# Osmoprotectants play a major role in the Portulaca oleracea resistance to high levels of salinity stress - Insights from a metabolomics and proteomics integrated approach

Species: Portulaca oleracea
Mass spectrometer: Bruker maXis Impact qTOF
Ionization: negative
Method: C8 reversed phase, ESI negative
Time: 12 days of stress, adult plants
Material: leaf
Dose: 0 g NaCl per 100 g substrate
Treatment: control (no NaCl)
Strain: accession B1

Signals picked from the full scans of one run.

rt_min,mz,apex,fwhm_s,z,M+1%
0.08,996.8,5.1e3,1,-,-
0.08,758.9,2.5e3,1,-,-
0.08,325.2,1.0e3,1,-,-
0.08,386.9,1.0e3,3,-,-
0.08,997.3,9.8e2,2,-,-
0.08,453.9,2.4e3,4,1,40
0.08,207.0,2.1e3,4,-,-
0.08,265.1,9.2e2,2,-,-
0.08,658.9,8.3e2,2,-,-
0.09,861.3,1.7e3,2,-,-
0.09,316.9,8.7e4,4,1,4
0.09,249.0,7.2e4,4,1,3
0.09,384.9,5.9e4,4,-,-
0.10,113.0,6.9e4,4,1,2
0.10,452.9,4.7e4,4,-,-
0.10,520.9,4.0e4,4,1,6
0.10,588.9,3.9e4,4,1,6
0.10,792.9,1.9e4,3,1,11
0.10,181.0,1.8e4,3,-,-
0.10,826.9,5.3e3,3,1,19
0.10,894.8,4.9e3,3,1,17
0.10,963.3,1.4e3,3,-,-
0.10,656.9,2.3e4,4,-,-
0.10,724.9,2.0e4,4,-,-
0.10,860.8,1.4e4,2,1,11
0.10,928.8,9.9e3,4,1,13
0.10,996.8,5.9e3,2,1,16
0.10,962.8,4.2e3,3,-,-
0.10,929.3,1.7e3,3,-,-
0.10,827.4,1.6e3,3,-,-
0.10,793.4,1.3e3,3,-,-
0.10,759.4,1.3e3,3,-,-
0.10,997.3,1.1e3,1,-,-
0.11,758.9,3.3e3,2,-,-
0.11,385.9,2.5e3,3,-,-
0.11,895.3,2.0e3,3,-,-
0.11,861.3,1.7e3,2,-,-
0.11,726.9,8.5e2,3,-,-
0.11,306.9,7.2e2,2,-,-
0.16,97.0,8.5e2,13,-,-
0.22,235.9,5.2e2,3,-,-
0.45,97.0,6.8e2,18,-,-
0.70,235.9,1.4e3,2,-,-
0.72,503.9,3.1e3,1,-,-
0.75,959.3,8.5e2,3,-,-
0.75,959.8,1.8e3,4,-,-
0.75,958.8,1.6e3,4,-,-
0.75,901.8,1.3e3,4,-,-
0.75,844.4,9.7e2,4,-,-
0.76,387.9,1.4e4,4,-,-
0.76,615.9,5.7e3,4,-,-
0.76,505.9,1.4e3,4,-,-
0.76,901.3,1.0e3,3,-,-
0.76,788.4,1.0e3,4,-,-
0.76,132.0,8.8e2,6,-,-
0.76,787.4,8.1e2,3,-,-
0.76,903.8,8.0e2,2,-,-
0.76,788.9,6.6e2,3,-,-
0.76,588.9,6.0e2,2,-,-
0.76,500.9,3.3e4,4,-,-
0.76,386.9,3.2e4,5,-,-
0.76,616.9,8.4e3,4,1,44
0.76,730.9,3.5e3,4,1,56
0.76,902.3,1.3e3,3,1,62
0.76,957.8,9.1e2,3,-,-
0.76,900.8,7.8e2,3,-,-
0.76,786.9,6.5e2,2,-,-
0.77,273.0,1.4e5,4,1,23
0.77,502.9,2.3e4,4,1,35
0.77,501.9,1.9e4,4,-,-
0.77,388.9,1.4e4,4,1,25
0.77,115.0,1.3e4,5,1,11
0.77,131.0,4.5e3,6,-,-
0.77,844.9,2.5e3,4,1,72
0.77,729.9,2.5e3,4,-,-
0.77,728.9,2.4e3,4,-,-
0.77,277.0,2.2e3,4,-,-
0.77,843.9,1.7e3,4,-,-
0.77,845.4,1.2e3,4,1,85
0.77,960.8,1.1e3,4,1,70
0.77,787.9,8.1e2,3,-,-
0.77,417.9,7.1e2,2,-,-
0.77,159.0,3.0e4,5,1,11
0.77,614.9,8.6e3,4,-,-
0.77,303.9,1.4e3,5,-,-
0.77,902.9,1.0e3,3,-,-
0.77,133.0,9.6e2,5,-,-
0.77,229.0,9.2e2,5,-,-
0.77,531.9,6.5e2,3,-,-
0.78,732.9,1.6e3,4,1,42
0.78,842.9,1.1e3,3,-,-
0.78,472.9,7.8e2,4,-,-
0.81,426.9,6.8e2,2,-,-
0.82,440.9,3.4e3,2,-,-
0.82,227.0,2.6e3,2,-,-
0.82,242.9,4.1e3,3,1,13
0.82,326.9,4.0e3,3,-,-
0.82,394.9,3.2e3,2,-,-
0.82,310.9,1.9e3,2,-,-
0.82,396.9,9.5e2,2,-,-
0.83,410.9,4.2e3,2,-,-
0.83,412.9,1.2e3,2,-,-
0.83,328.9,1.1e3,3,-,-
0.83,378.9,7.0e2,2,-,-
0.83,129.0,7.0e3,2,-,-
0.83,296.9,2.7e3,2,-,-
0.83,280.9,2.3e3,2,-,-
0.83,448.8,1.1e3,2,-,-
0.84,113.0,3.6e3,2,-,-
0.84,380.8,2.3e3,2,-,-
0.84,364.9,1.7e3,2,-,-
0.84,464.8,1.0e3,2,-,-
0.84,212.9,9.5e2,2,-,-
0.84,196.9,8.7e2,2,-,-
0.86,207.0,7.0e2,3,-,-
0.89,225.1,3.1e3,2,-,-
0.90,179.1,1.9e3,2,-,-
0.91,132.0,2.7e3,3,-,-
0.91,341.1,1.5e3,2,-,-
0.91,88.0,9.1e2,2,-,-
0.92,333.1,1.8e4,3,1,9
0.92,439.1,1.2e3,2,-,-
0.92,412.9,9.6e2,2,-,-
0.93,79.0,5.8e4,3,-,-
0.93,259.0,5.1e3,5,-,-
0.93,97.0,6.7e4,3,-,-
0.93,292.9,1.8e4,3,-,-
0.93,390.9,9.0e3,3,-,-
0.93,176.9,6.3e3,2,-,-
0.93,488.9,4.5e3,2,-,-
0.93,357.0,2.8e3,3,-,-
0.93,431.0,2.0e3,2,-,-
0.93,586.9,1.5e3,2,-,-
0.93,455.0,1.4e3,2,-,-
0.93,529.0,1.1e3,2,-,-
0.93,494.0,9.4e2,1,-,-
0.94,194.9,2.1e4,3,-,-
0.95,308.9,5.8e2,2,-,-
0.97,187.0,1.1e4,3,-,-
0.97,337.9,1.6e3,3,-,-
0.97,183.9,9.0e2,2,-,-
0.97,202.9,8.2e2,3,-,-
0.97,89.0,1.3e5,2,-,-
0.97,215.0,9.4e2,5,-,-
0.98,195.1,1.9e3,4,-,-
0.98,99.0,1.3e3,4,-,-
0.98,427.1,9.6e2,2,-,-
0.98,277.0,2.1e3,2,-,-
0.98,103.9,1.1e3,5,-,-
0.99,89.0,1.5e5,3,1,2
0.99,307.0,2.3e3,4,-,-
0.99,187.9,2.3e3,4,-,-
0.99,355.1,2.2e3,3,-,-
1.00,87.9,6.0e3,4,-,-
1.00,231.9,4.6e3,4,-,-
1.00,397.1,1.4e3,2,-,-
1.00,119.9,9.4e2,3,-,-
1.00,185.0,3.1e3,4,-,-
1.00,351.9,1.0e3,3,-,-
1.00,295.0,7.8e2,1,-,-
1.01,209.0,5.2e4,3,1,5
1.01,191.0,5.4e3,5,-,-
1.01,147.0,6.0e2,3,-,-
1.01,85.0,2.2e3,4,-,-
1.01,419.1,1.4e3,3,-,-
1.02,232.9,8.1e2,4,-,-
1.02,245.0,8.8e3,3,1,7
1.02,179.1,4.7e3,4,-,-
1.02,165.0,1.5e3,3,-,-
1.02,161.0,7.7e2,3,-,-
1.02,129.0,5.9e2,2,-,-
1.03,149.0,7.3e2,2,-,-
1.03,119.0,6.8e2,3,-,-
1.03,89.0,3.7e3,3,-,-
1.05,223.0,1.8e3,3,-,-
1.08,517.1,1.0e3,2,-,-
1.08,457.1,9.1e2,2,-,-
1.10,221.0,8.4e2,5,-,-
1.12,129.0,1.2e3,6,-,-
1.15,173.0,2.1e3,9,-,-
1.15,105.0,9.1e2,2,-,-
1.16,253.1,7.8e2,2,-,-
1.17,565.0,2.6e3,3,-,-
1.18,283.1,3.8e3,2,-,-
1.18,484.0,9.2e2,3,-,-
1.19,313.1,3.8e3,3,-,-
1.19,341.1,5.6e4,2,1,11
1.19,387.1,1.5e4,3,1,13
1.19,431.1,9.2e3,3,1,15
1.19,683.2,2.6e3,2,-,-
1.19,439.1,1.9e3,3,-,-
1.19,515.1,1.6e3,2,-,-
1.22,113.0,9.1e2,12,-,-
1.22,223.0,7.3e2,3,-,-
1.27,149.0,1.2e3,8,-,-
1.27,281.0,7.7e2,5,-,-
1.32,113.0,7.1e2,1,-,-
1.34,388.1,5.8e2,2,-,-
1.42,289.0,1.9e3,6,-,-
1.43,275.0,6.4e2,5,-,-
